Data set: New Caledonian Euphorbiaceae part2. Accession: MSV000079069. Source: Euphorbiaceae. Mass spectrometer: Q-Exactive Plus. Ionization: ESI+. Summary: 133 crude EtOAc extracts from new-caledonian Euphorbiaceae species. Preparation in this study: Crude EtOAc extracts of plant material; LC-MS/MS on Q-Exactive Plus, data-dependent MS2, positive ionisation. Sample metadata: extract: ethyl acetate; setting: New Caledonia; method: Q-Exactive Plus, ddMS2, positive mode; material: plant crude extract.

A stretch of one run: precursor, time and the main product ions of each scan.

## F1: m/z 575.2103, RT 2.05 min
m/z | 93.8729 | 167.0707 | 187.0756 | 204.1610 | 219.1029 | 321.9427 | 397.1271 | 398.1286 | 443.1672 | 444.1708 | 450.7768 | 558.3588 | 560.1928 | 575.2095
Rel. Int. | 3 | 12 | 3 | 2 | 3 | 3 | 18 | 4 | 11 | 4 | 2 | 3 | 3 | 100

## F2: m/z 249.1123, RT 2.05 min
m/z | 129.0703 | 131.0857 | 143.0854 | 157.0649 | 159.0806 | 161.0962 | 171.0804 | 187.0755 | 189.0912 | 199.0754 | 204.0781 | 216.0781 | 231.1020 | 249.1122
Rel. Int. | 23 | 36 | 12 | 20 | 79 | 24 | 19 | 59 | 32 | 14 | 35 | 14 | 23 | 100

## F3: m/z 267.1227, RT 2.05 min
m/z | 131.0858 | 144.0575 | 144.9474 | 157.0650 | 159.0806 | 161.0960 | 171.0798 | 187.0755 | 189.0910 | 204.0785 | 219.1016 | 221.1169 | 231.1005 | 249.1122
Rel. Int. | 18 | 6 | 6 | 7 | 46 | 7 | 6 | 54 | 26 | 10 | 20 | 7 | 8 | 100

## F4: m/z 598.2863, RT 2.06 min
m/z | 114.0918 | 219.1021 | 227.1760 | 228.1593 | 233.1172 | 249.1122 | 250.1155 | 341.2468
Rel. Int. | 11 | 3 | 2 | 7 | 2 | 100 | 13 | 4

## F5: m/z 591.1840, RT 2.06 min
m/z | 151.0392 | 153.0545 | 167.0705 | 171.0231 | 219.1031 | 223.0833 | 249.1124 | 398.1301 | 444.1708 | 552.5367
Rel. Int. | 16 | 21 | 95 | 21 | 19 | 16 | 100 | 23 | 22 | 19

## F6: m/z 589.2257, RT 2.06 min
m/z | 50.9964 | 104.1096 | 216.8080 | 217.8445 | 240.8185 | 249.1137 | 341.0973 | 397.1263 | 429.1528 | 443.1683 | 444.2717 | 574.1971 | 583.4421 | 589.2252
Rel. Int. | 2 | 1 | 1 | 2 | 2 | 3 | 2 | 10 | 2 | 12 | 1 | 3 | 2 | 100

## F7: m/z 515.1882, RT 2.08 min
m/z | 54.0262 | 73.8830 | 79.0805 | 95.0494 | 99.1108 | 101.9032 | 167.0714 | 280.0421 | 317.7951 | 425.6827 | 515.1888
Rel. Int. | 2 | 3 | 2 | 3 | 2 | 3 | 3 | 3 | 3 | 3 | 100

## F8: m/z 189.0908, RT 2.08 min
m/z | 128.0623 | 129.0699 | 130.0726 | 131.0855 | 143.0855 | 146.0726 | 157.0647 | 158.0724 | 161.0595 | 161.0959 | 173.0598 | 174.0674 | 175.0708 | 189.0908
Rel. Int. | 2 | 22 | 1 | 4 | 1 | 2 | 20 | 5 | 2 | 5 | 1 | 42 | 4 | 100

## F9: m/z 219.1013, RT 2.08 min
m/z | 129.0701 | 131.0857 | 141.0701 | 157.0650 | 158.0727 | 159.0806 | 169.0647 | 174.0677 | 175.0749 | 186.0678 | 189.0911 | 190.0945 | 201.0912 | 219.1017
Rel. Int. | 14 | 27 | 17 | 19 | 7 | 30 | 15 | 50 | 11 | 11 | 100 | 11 | 43 | 42

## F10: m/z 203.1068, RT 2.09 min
m/z | 63.9408 | 128.0623 | 143.0493 | 143.0857 | 160.0520 | 161.0596 | 162.0676 | 171.0806 | 172.0841 | 174.0677 | 175.0755 | 188.0834 | 189.0547 | 203.1068
Rel. Int. | 5 | 10 | 6 | 38 | 5 | 8 | 17 | 62 | 6 | 16 | 39 | 16 | 5 | 100

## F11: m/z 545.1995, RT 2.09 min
m/z | 63.9879 | 137.0600 | 174.0686 | 199.9603 | 219.1019 | 367.1168 | 368.0708 | 399.0705 | 413.1602 | 530.1719 | 545.1992
Rel. Int. | 32 | 5 | 2 | 2 | 3 | 9 | 3 | 3 | 4 | 3 | 100

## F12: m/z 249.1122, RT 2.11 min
m/z | 129.0702 | 131.0858 | 143.0859 | 157.0648 | 159.0806 | 161.0962 | 171.0804 | 187.0755 | 189.0911 | 199.0755 | 204.0784 | 216.0784 | 231.1018 | 249.1123
Rel. Int. | 21 | 34 | 9 | 18 | 76 | 22 | 17 | 48 | 28 | 9 | 32 | 13 | 24 | 100

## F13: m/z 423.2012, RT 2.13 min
m/z | 107.0494 | 131.0493 | 133.0647 | 161.0596 | 163.0753 | 167.0702 | 168.0748 | 181.0856 | 187.0759 | 193.0856 | 219.1012
Rel. Int. | 7 | 6 | 2 | 8 | 11 | 100 | 10 | 4 | 2 | 12 | 3

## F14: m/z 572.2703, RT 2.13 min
m/z | 131.0492 | 151.0755 | 161.0594 | 163.0752 | 167.0703 | 168.0737 | 179.0699 | 181.0857 | 187.0757 | 193.0860 | 201.0907 | 233.1166 | 237.1121 | 323.1272
Rel. Int. | 4 | 3 | 6 | 19 | 100 | 6 | 4 | 14 | 5 | 26 | 4 | 5 | 3 | 4

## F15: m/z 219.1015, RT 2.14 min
m/z | 129.0699 | 131.0855 | 141.0698 | 157.0646 | 158.0724 | 159.0805 | 169.0645 | 174.0674 | 175.0750 | 186.0674 | 189.0909 | 190.0942 | 201.0909 | 219.1014
Rel. Int. | 14 | 28 | 18 | 18 | 8 | 31 | 13 | 49 | 13 | 13 | 100 | 10 | 42 | 44

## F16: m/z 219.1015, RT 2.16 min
m/z | 129.0700 | 131.0856 | 141.0698 | 157.0647 | 159.0804 | 169.0645 | 174.0674 | 175.0733 | 186.0674 | 189.0908 | 190.0942 | 201.0909 | 202.0942 | 219.1014
Rel. Int. | 16 | 30 | 19 | 20 | 30 | 14 | 53 | 18 | 13 | 100 | 27 | 39 | 11 | 37

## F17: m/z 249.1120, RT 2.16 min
m/z | 129.0700 | 131.0856 | 143.0856 | 157.0648 | 159.0804 | 161.0960 | 170.0726 | 171.0803 | 187.0753 | 189.0909 | 204.0780 | 216.0781 | 231.1014 | 249.1120
Rel. Int. | 23 | 36 | 10 | 19 | 77 | 24 | 10 | 19 | 59 | 31 | 38 | 12 | 23 | 100

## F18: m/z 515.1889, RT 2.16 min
m/z | 64.0878 | 64.0916 | 114.0917 | 121.0285 | 129.1003 | 141.0539 | 160.1494 | 163.0383 | 167.0704 | 208.1332 | 228.1593 | 358.4285 | 385.1460 | 515.1886
Rel. Int. | 21 | 18 | 23 | 13 | 3 | 4 | 3 | 3 | 6 | 6 | 11 | 3 | 5 | 100

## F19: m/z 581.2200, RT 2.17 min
m/z | 73.0289 | 141.0546 | 142.0581 | 167.0701 | 168.0777 | 171.1167 | 187.1115 | 207.0655 | 215.1067 | 231.0643 | 233.1169 | 249.0743 | 249.1131 | 477.1203
Rel. Int. | 4 | 100 | 4 | 8 | 5 | 5 | 4 | 5 | 17 | 8 | 17 | 3 | 7 | 6

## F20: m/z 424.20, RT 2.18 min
m/z | 107.0495 | 121.0286 | 122.0319 | 131.0491 | 133.0648 | 137.0598 | 139.0387 | 161.0595 | 163.0754 | 167.0702 | 168.0736 | 175.0760 | 187.0753 | 193.0858
Rel. Int. | 8 | 19 | 7 | 6 | 5 | 3 | 3 | 9 | 11 | 100 | 20 | 3 | 3 | 12

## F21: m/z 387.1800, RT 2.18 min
m/z | 107.0494 | 131.0492 | 133.0648 | 137.0597 | 151.0753 | 161.0596 | 163.0753 | 167.0702 | 173.0596 | 181.0858 | 187.0753 | 193.0859 | 263.1063 | 323.1274
Rel. Int. | 16 | 26 | 17 | 11 | 20 | 43 | 64 | 100 | 14 | 28 | 12 | 76 | 9 | 12

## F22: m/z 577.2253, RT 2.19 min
m/z | 77.8961 | 105.0147 | 189.0522 | 190.0576 | 213.2167 | 217.0601 | 243.0828 | 261.1103 | 445.1855 | 577.2257
Rel. Int. | 2 | 2 | 4 | 3 | 2 | 2 | 16 | 2 | 9 | 100

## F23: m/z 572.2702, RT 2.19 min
m/z | 107.0495 | 131.0491 | 151.0748 | 161.0593 | 163.0753 | 167.0702 | 168.0735 | 181.0858 | 187.0748 | 193.0858 | 194.0888 | 201.0910 | 219.1019 | 233.1166
Rel. Int. | 4 | 6 | 4 | 6 | 17 | 100 | 13 | 9 | 3 | 22 | 4 | 3 | 3 | 3

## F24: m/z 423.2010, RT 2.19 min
m/z | 107.0494 | 121.0286 | 131.0489 | 133.0652 | 137.0598 | 139.0385 | 161.0597 | 163.0750 | 167.0702 | 168.0763 | 181.0853 | 187.0750 | 193.0860 | 233.1170
Rel. Int. | 10 | 22 | 3 | 3 | 3 | 2 | 9 | 12 | 100 | 9 | 2 | 4 | 13 | 2

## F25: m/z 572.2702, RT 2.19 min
m/z | 131.0492 | 161.0596 | 163.0752 | 167.0702 | 168.0732 | 179.0706 | 181.0855 | 187.0751 | 193.0860 | 233.1171 | 237.1122 | 323.1262
Rel. Int. | 3 | 7 | 18 | 100 | 5 | 3 | 10 | 3 | 24 | 5 | 3 | 3

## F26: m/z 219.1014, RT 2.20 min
m/z | 129.0700 | 131.0856 | 141.0698 | 157.0647 | 158.0726 | 159.0804 | 169.0643 | 174.0674 | 175.0749 | 186.0674 | 189.0909 | 190.0940 | 201.0909 | 219.1015
Rel. Int. | 13 | 29 | 19 | 18 | 9 | 35 | 13 | 50 | 12 | 14 | 100 | 10 | 43 | 44

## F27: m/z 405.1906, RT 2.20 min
m/z | 105.0701 | 107.0494 | 114.0915 | 131.0492 | 133.0648 | 151.0753 | 161.0596 | 163.0753 | 167.0701 | 168.0735 | 181.0857 | 193.0858 | 194.0892 | 219.1013
Rel. Int. | 3 | 9 | 4 | 8 | 6 | 3 | 10 | 11 | 100 | 17 | 4 | 14 | 3 | 3

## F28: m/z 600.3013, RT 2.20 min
m/z | 137.0596 | 147.0441 | 151.0390 | 161.0594 | 163.0391 | 163.0749 | 167.0702 | 168.0754 | 179.0705 | 181.0861 | 193.0499 | 193.0856 | 233.1166 | 303.0861
Rel. Int. | 4 | 4 | 10 | 4 | 3 | 15 | 100 | 7 | 10 | 8 | 3 | 21 | 7 | 18

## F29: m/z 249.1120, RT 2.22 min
m/z | 129.0699 | 131.0856 | 143.0854 | 157.0648 | 159.0804 | 161.0960 | 171.0804 | 187.0753 | 189.0910 | 203.1431 | 204.0779 | 216.0779 | 231.1012 | 249.1119
Rel. Int. | 24 | 34 | 13 | 18 | 81 | 35 | 17 | 62 | 35 | 13 | 37 | 14 | 22 | 100

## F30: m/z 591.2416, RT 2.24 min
m/z | 123.0445 | 189.0522 | 257.0995 | 317.0840 | 445.1823 | 446.1898 | 573.3621 | 574.3647 | 576.2147 | 591.2412
Rel. Int. | 1 | 9 | 8 | 9 | 15 | 2 | 69 | 10 | 4 | 100

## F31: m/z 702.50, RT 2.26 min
m/z | 701.4933 | 702.4964
Rel. Int. | 100 | 81

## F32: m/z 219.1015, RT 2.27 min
m/z | 129.0700 | 131.0856 | 141.0698 | 157.0647 | 159.0804 | 169.0647 | 174.0675 | 175.0751 | 186.0677 | 189.0909 | 190.0943 | 191.1064 | 201.0909 | 219.1013
Rel. Int. | 15 | 28 | 18 | 16 | 29 | 13 | 44 | 11 | 11 | 100 | 11 | 8 | 39 | 39

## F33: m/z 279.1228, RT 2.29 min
m/z | 119.0858 | 143.0857 | 145.1013 | 159.1169 | 171.1170 | 173.0963 | 175.1120 | 187.1119 | 197.0963 | 215.1068 | 233.1173 | 237.0759 | 261.1124 | 279.1229
Rel. Int. | 20 | 21 | 34 | 100 | 26 | 35 | 21 | 75 | 23 | 48 | 22 | 46 | 21 | 22

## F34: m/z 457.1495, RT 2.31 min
m/z | 123.0443 | 135.0443 | 139.0391 | 140.0471 | 147.0439 | 151.0391 | 155.0704 | 165.0549 | 167.0704 | 181.0493 | 193.0496 | 207.0654 | 285.0755 | 303.0862
Rel. Int. | 97 | 11 | 20 | 22 | 14 | 91 | 100 | 15 | 44 | 9 | 23 | 11 | 14 | 19

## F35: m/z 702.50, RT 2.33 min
m/z | 701.4933 | 702.4964
Rel. Int. | 100 | 83

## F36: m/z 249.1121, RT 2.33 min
m/z | 129.0700 | 131.0857 | 143.0855 | 157.0649 | 159.0805 | 161.0961 | 171.0804 | 187.0755 | 189.0910 | 199.0752 | 204.0782 | 216.0781 | 231.1018 | 249.1122
Rel. Int. | 23 | 34 | 10 | 17 | 77 | 25 | 18 | 60 | 32 | 11 | 35 | 15 | 22 | 100

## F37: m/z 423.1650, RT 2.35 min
m/z | 97.0286 | 105.0701 | 131.0857 | 143.0854 | 145.1012 | 159.1168 | 169.1011 | 171.1168 | 173.0961 | 175.0753 | 187.1117 | 191.1066 | 215.1065 | 233.1171
Rel. Int. | 11 | 12 | 16 | 11 | 60 | 30 | 11 | 47 | 42 | 68 | 48 | 34 | 90 | 100

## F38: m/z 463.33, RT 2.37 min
m/z | 64.0471 | 96.0813 | 114.0916 | 228.1593 | 286.0480 | 301.0703 | 302.0738 | 463.3252
Rel. Int. | 1 | 1 | 5 | 1 | 1 | 15 | 2 | 100

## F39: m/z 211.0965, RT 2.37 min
m/z | 95.0860 | 109.1015 | 119.0858 | 123.0443 | 133.1011 | 135.1169 | 137.0960 | 139.0390 | 151.0389 | 155.0339 | 169.0496 | 193.0860 | 196.0725 | 211.0963
Rel. Int. | 9 | 27 | 7 | 9 | 6 | 21 | 6 | 16 | 35 | 100 | 8 | 15 | 7 | 43

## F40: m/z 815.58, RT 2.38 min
m/z | 814.5764 | 815.5798
Rel. Int. | 100 | 99

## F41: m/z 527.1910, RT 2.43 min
m/z | 145.1012 | 147.0438 | 159.1167 | 171.1168 | 173.0960 | 175.0753 | 187.1115 | 191.1068 | 203.0702 | 207.0651 | 215.1064 | 231.0651 | 233.1170 | 249.0756
Rel. Int. | 34 | 15 | 15 | 27 | 25 | 56 | 21 | 16 | 73 | 16 | 51 | 100 | 44 | 45

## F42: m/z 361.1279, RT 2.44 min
m/z | 67.0184 | 69.0341 | 95.0132 | 113.0235 | 137.0596 | 157.1012 | 161.0596 | 185.0957 | 201.0908 | 223.1114 | 241.1222 | 251.1063 | 269.1169 | 315.1223
Rel. Int. | 43 | 99 | 36 | 100 | 74 | 76 | 45 | 61 | 56 | 54 | 95 | 47 | 51 | 64

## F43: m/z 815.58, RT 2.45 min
m/z | 96.1082 | 287.8596 | 372.3842 | 519.7390 | 575.2490 | 628.4315 | 640.3786 | 815.5804
Rel. Int. | 1 | 1 | 1 | 1 | 1 | 1 | 1 | 100

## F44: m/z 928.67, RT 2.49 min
m/z | 64.5310 | 928.6642
Rel. Int. | 3 | 100

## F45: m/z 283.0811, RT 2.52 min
m/z | 69.0341 | 81.0340 | 85.0289 | 95.0496 | 97.0288 | 109.0286 | 121.0286 | 122.0317 | 139.0389
Rel. Int. | 5 | 14 | 7 | 4 | 3 | 6 | 100 | 4 | 10

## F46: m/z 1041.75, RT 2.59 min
m/z | 1040.7454 | 1041.7479
Rel. Int. | 84 | 100

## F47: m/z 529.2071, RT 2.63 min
m/z | 114.0916 | 131.0857 | 147.0439 | 161.0596 | 171.1168 | 173.1324 | 175.0753 | 189.1274 | 199.0387 | 203.0702 | 207.0652 | 217.1221 | 231.0650 | 249.0755
Rel. Int. | 14 | 10 | 10 | 11 | 13 | 25 | 18 | 14 | 10 | 45 | 12 | 100 | 74 | 42

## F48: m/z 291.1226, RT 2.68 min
m/z | 139.0388 | 159.0804 | 170.0726 | 171.0801 | 187.0752 | 189.0908 | 198.0675 | 199.0752 | 204.0777 | 216.0778 | 231.1013 | 249.1118 | 250.1155 | 291.1227
Rel. Int. | 15 | 19 | 18 | 15 | 29 | 12 | 9 | 10 | 10 | 26 | 73 | 100 | 9 | 37

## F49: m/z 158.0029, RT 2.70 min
m/z | 55.9351 | 78.9975 | 88.9689 | 90.9481 | 97.0080 | 106.9922 | 107.9507 | 115.9643 | 117.9596 | 125.0026 | 128.9508 | 135.9453 | 146.9612 | 153.9558
Rel. Int. | 33 | 20 | 6 | 8 | 29 | 100 | 7 | 7 | 5 | 92 | 42 | 22 | 11 | 6

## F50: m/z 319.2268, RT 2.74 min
m/z | 81.0703 | 95.0859 | 105.0701 | 109.1014 | 119.0856 | 137.1325 | 145.1011 | 147.1167 | 199.1481 | 227.1794 | 255.2104 | 256.2133 | 273.2209 | 301.2155
Rel. Int. | 34 | 24 | 35 | 18 | 15 | 53 | 14 | 26 | 25 | 21 | 100 | 17 | 47 | 27

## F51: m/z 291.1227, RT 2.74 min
m/z | 63.8990 | 123.0442 | 139.0389 | 159.0806 | 170.0724 | 171.0803 | 187.0752 | 189.0906 | 199.0751 | 216.0781 | 231.1013 | 249.1119 | 250.1145 | 291.1227
Rel. Int. | 16 | 12 | 21 | 23 | 15 | 15 | 30 | 11 | 10 | 29 | 74 | 100 | 9 | 37

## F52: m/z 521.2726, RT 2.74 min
m/z | 114.0915 | 185.0420 | 186.0458 | 213.0912 | 217.0863 | 255.2105 | 314.2479 | 359.2189 | 360.2165 | 360.2551 | 521.2717
Rel. Int. | 6 | 46 | 2 | 2 | 2 | 5 | 3 | 34 | 3 | 2 | 100

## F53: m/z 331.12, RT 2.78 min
m/z | 63.9598 | 119.0489 | 123.0440 | 137.0592 | 147.0439 | 149.0592 | 151.0386 | 161.0594 | 165.0546 | 179.0699 | 180.0732 | 221.0596 | 225.0904 | 253.0854
Rel. Int. | 11 | 4 | 35 | 7 | 21 | 4 | 5 | 9 | 8 | 100 | 7 | 8 | 11 | 15

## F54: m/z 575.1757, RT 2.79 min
m/z | 69.0704 | 96.0814 | 114.0914 | 137.0595 | 141.0543 | 165.0541 | 183.0648 | 183.0801 | 209.1645 | 226.1910 | 227.0697 | 227.1743 | 228.1592 | 322.2466
Rel. Int. | 2 | 3 | 30 | 3 | 100 | 9 | 9 | 3 | 3 | 3 | 21 | 3 | 8 | 2

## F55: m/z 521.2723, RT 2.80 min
m/z | 114.0913 | 185.0417 | 186.0460 | 228.1601 | 359.2187 | 360.2227 | 521.2708
Rel. Int. | 10 | 52 | 1 | 1 | 30 | 2 | 100

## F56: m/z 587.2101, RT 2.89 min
m/z | 114.0917 | 215.1056 | 242.0447 | 260.2646 | 276.8285 | 298.9697 | 447.1603 | 506.6124 | 521.6301 | 587.2089
Rel. Int. | 19 | 3 | 3 | 3 | 3 | 3 | 17 | 3 | 3 | 100

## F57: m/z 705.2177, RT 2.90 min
m/z | 107.0495 | 123.0440 | 139.0387 | 147.0440 | 151.0388 | 163.0386 | 165.0543 | 167.0700 | 181.0493 | 193.0495 | 221.0805 | 233.0812 | 249.0755 | 303.0857
Rel. Int. | 7 | 22 | 16 | 8 | 100 | 8 | 9 | 36 | 63 | 7 | 27 | 8 | 9 | 34

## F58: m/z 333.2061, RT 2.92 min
m/z | 63.8957 | 93.0704 | 95.0860 | 107.0859 | 135.0805 | 135.1167 | 161.0961 | 173.0961 | 187.1113 | 197.1323 | 213.1271 | 215.1429 | 233.1169 | 315.1951
Rel. Int. | 20 | 30 | 13 | 87 | 100 | 16 | 24 | 17 | 19 | 15 | 18 | 81 | 52 | 19

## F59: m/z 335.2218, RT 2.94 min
m/z | 93.0704 | 95.0857 | 107.0858 | 109.1014 | 119.0856 | 121.1013 | 135.0805 | 135.1168 | 145.1013 | 147.0803 | 165.0910 | 173.1322 | 175.1117 | 199.1119
Rel. Int. | 37 | 21 | 66 | 23 | 35 | 21 | 100 | 47 | 22 | 54 | 87 | 25 | 26 | 28

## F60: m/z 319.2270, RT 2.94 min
m/z | 93.0702 | 107.0858 | 109.1014 | 119.0858 | 121.1013 | 123.0806 | 131.0856 | 137.0961 | 145.1011 | 159.1167 | 163.1118 | 199.1481 | 283.2054 | 319.2264
Rel. Int. | 62 | 67 | 50 | 43 | 100 | 64 | 47 | 98 | 72 | 39 | 40 | 78 | 56 | 84
